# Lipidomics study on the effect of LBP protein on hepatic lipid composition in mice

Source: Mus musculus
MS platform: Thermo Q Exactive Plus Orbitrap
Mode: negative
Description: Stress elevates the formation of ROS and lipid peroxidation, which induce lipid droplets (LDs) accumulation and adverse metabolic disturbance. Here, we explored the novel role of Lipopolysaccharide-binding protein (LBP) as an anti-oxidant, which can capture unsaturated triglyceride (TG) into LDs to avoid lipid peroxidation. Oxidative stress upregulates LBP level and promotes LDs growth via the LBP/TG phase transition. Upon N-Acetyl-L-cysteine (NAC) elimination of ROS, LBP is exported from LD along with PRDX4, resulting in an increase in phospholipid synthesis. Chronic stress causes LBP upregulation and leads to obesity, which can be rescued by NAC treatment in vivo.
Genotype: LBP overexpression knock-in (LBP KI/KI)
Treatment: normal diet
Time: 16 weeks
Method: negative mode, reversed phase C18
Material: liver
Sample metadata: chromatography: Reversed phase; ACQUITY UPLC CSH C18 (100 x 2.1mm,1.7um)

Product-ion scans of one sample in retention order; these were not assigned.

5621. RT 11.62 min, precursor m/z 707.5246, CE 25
- LARGE (over 50%): 330.9159, 281.2461, 279.2325, 248.3118, 197.2040, 184.0796, 169.8257, 155.1441, 108.8512, 80.0196

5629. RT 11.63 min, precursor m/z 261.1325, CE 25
- LARGE (over 50%): 187.0957
- MEDIUM (15 to 50%): 261.1328, 125.0952
- SMALL (up to 15%): 228.8778, 214.9246, 126.9037, 80.0648

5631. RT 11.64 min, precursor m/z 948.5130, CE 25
- LARGE (over 50%): 744.5507, 281.2465
- MEDIUM (15 to 50%): 812.5359, 283.2621, 112.9839
- SMALL (up to 15%): 419.8577, 309.2795, 147.0325, 146.9370

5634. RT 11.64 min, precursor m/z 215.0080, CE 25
- LARGE (over 50%): 215.0078
- SMALL (up to 15%): 214.9586

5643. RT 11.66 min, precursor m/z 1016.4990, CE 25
- LARGE (over 50%): 744.5529, 281.2463, 112.9839
- MEDIUM (15 to 50%): 812.5386
- SMALL (up to 15%): 283.2624, 177.9708, 144.8933, 139.1406

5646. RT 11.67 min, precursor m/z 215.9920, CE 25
- LARGE (over 50%): 215.9918
- SMALL (up to 15%): 144.0068

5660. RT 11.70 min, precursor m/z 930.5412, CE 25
- LARGE (over 50%): 794.5630, 303.2305
- MEDIUM (15 to 50%): 311.2926
- SMALL (up to 15%): 862.5516, 508.3344, 227.7741, 214.9745, 122.9416, 122.0959, 112.9840

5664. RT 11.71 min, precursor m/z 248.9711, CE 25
- LARGE (over 50%): 248.9713, 112.9838
- SMALL (up to 15%): 180.9106, 136.9082

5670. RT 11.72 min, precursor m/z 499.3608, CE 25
- LARGE (over 50%): 499.3606, 261.1325, 255.2306, 187.0960, 125.0954
- MEDIUM (15 to 50%): 294.8829, 243.1219, 226.9637, 158.9761
- SMALL (up to 15%): 445.3167, 399.8805, 341.2595, 259.8521, 250.8933, 250.1831, 229.1045, 203.0523, 174.9541, 139.0666, 97.0638, 95.9628

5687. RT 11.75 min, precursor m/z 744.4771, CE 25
- LARGE (over 50%): 281.2465
- MEDIUM (15 to 50%): 283.2623, 126.9031
- SMALL (up to 15%): 480.3068, 140.0102

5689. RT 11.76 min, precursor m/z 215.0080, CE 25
- LARGE (over 50%): 215.0079
- SMALL (up to 15%): 215.0571, 214.9688, 214.9589

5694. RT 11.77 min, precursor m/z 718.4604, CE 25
- LARGE (over 50%): 126.9032
- MEDIUM (15 to 50%): 301.5481
- SMALL (up to 15%): 266.1142, 206.5499, 130.2836, 98.2685, 75.7899

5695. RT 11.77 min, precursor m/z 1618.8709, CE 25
- LARGE (over 50%): 328.0625, 306.0805
- MEDIUM (15 to 50%): 232.1023, 209.2698, 189.0810, 144.3410, 112.9837, 110.9297, 87.6487, 87.0071

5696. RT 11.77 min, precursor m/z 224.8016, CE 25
- LARGE (over 50%): 224.8016
- SMALL (up to 15%): 185.0581, 126.9032

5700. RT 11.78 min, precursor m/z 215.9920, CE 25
- LARGE (over 50%): 215.9920
- SMALL (up to 15%): 144.0070

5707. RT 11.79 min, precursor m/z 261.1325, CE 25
- LARGE (over 50%): 261.1332, 187.0957
- MEDIUM (15 to 50%): 126.9031, 125.0953
- SMALL (up to 15%): 229.1137, 214.9236, 209.8425, 137.9396, 83.0486

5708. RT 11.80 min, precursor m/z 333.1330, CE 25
- LARGE (over 50%): 265.1458
- SMALL (up to 15%): 203.0095, 197.8231, 196.8832, 183.8508, 174.9544, 168.0518, 144.8993, 112.9840

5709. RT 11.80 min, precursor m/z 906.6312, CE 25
- LARGE (over 50%): 906.6301
- MEDIUM (15 to 50%): 770.5663, 307.2615
- SMALL (up to 15%): 838.5455, 283.2624, 182.9337, 107.9620

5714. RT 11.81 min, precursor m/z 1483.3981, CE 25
- LARGE (over 50%): 306.0809
- MEDIUM (15 to 50%): 158.0440, 87.0070
- SMALL (up to 15%): 1175.8079, 972.7322, 810.6810, 648.6278, 262.0915, 218.0650, 202.0701, 186.0386, 179.0538, 170.0442, 161.0436, 154.0491, 153.0179, 143.0331, 142.0489, 119.0332, 116.0334, 113.0227, 112.0387, 110.0229, 101.0226, 100.0387, 97.0275, 89.0227, 75.0071

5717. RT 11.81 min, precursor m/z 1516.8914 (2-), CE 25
- LARGE (over 50%): 2775.3906, 306.0781, 301.5367, 229.4673
- MEDIUM (15 to 50%): 217.5381, 177.4723, 98.2917, 97.0575

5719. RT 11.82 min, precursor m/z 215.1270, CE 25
- LARGE (over 50%): 215.0078
- SMALL (up to 15%): 215.0557, 215.0467, 214.9580

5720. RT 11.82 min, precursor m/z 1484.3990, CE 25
- LARGE (over 50%): 306.0809
- MEDIUM (15 to 50%): 307.0841, 158.0441, 87.0070
- SMALL (up to 15%): 1176.8130, 973.7386, 811.6856, 649.6359, 648.6286, 262.0920, 218.0650, 202.0697, 186.0386, 179.0548, 170.0439, 161.0437, 154.0490, 153.0173, 143.0331, 142.0490, 128.0331, 119.0330, 116.0336, 113.0227, 112.0386, 110.0227, 101.0227, 100.0388, 97.0276, 89.0228, 85.0275, 75.0070

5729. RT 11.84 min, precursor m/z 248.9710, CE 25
- LARGE (over 50%): 248.9714, 112.9838
- SMALL (up to 15%): 180.9108, 136.9079

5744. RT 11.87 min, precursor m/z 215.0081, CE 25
- LARGE (over 50%): 215.0078
- SMALL (up to 15%): 215.0569, 215.0468

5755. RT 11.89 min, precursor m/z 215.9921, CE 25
- LARGE (over 50%): 215.9918
- SMALL (up to 15%): 144.0071

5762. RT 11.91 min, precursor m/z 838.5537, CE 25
- LARGE (over 50%): 279.2312
- MEDIUM (15 to 50%): 770.5667, 311.2938
- SMALL (up to 15%): 642.9906, 512.2966, 508.3374, 435.1600, 307.2636, 295.2529, 108.1172

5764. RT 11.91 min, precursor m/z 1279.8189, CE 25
- LARGE (over 50%): 306.0820
- MEDIUM (15 to 50%): 1279.8074, 979.5436, 152.1596, 87.0070

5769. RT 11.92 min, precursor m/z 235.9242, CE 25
- LARGE (over 50%): 168.0262, 103.9185
- MEDIUM (15 to 50%): 226.8506, 190.9265, 146.9375, 123.9449, 87.9237
- SMALL (up to 15%): 191.9170, 184.4061, 98.2607

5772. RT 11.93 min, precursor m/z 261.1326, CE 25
- LARGE (over 50%): 261.1329, 187.0957
- MEDIUM (15 to 50%): 126.9036, 125.0953
- SMALL (up to 15%): 231.9125, 214.9252, 144.9034, 144.0462, 134.0277, 124.9461

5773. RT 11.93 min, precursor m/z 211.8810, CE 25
- LARGE (over 50%): 126.9032
- MEDIUM (15 to 50%): 211.8810
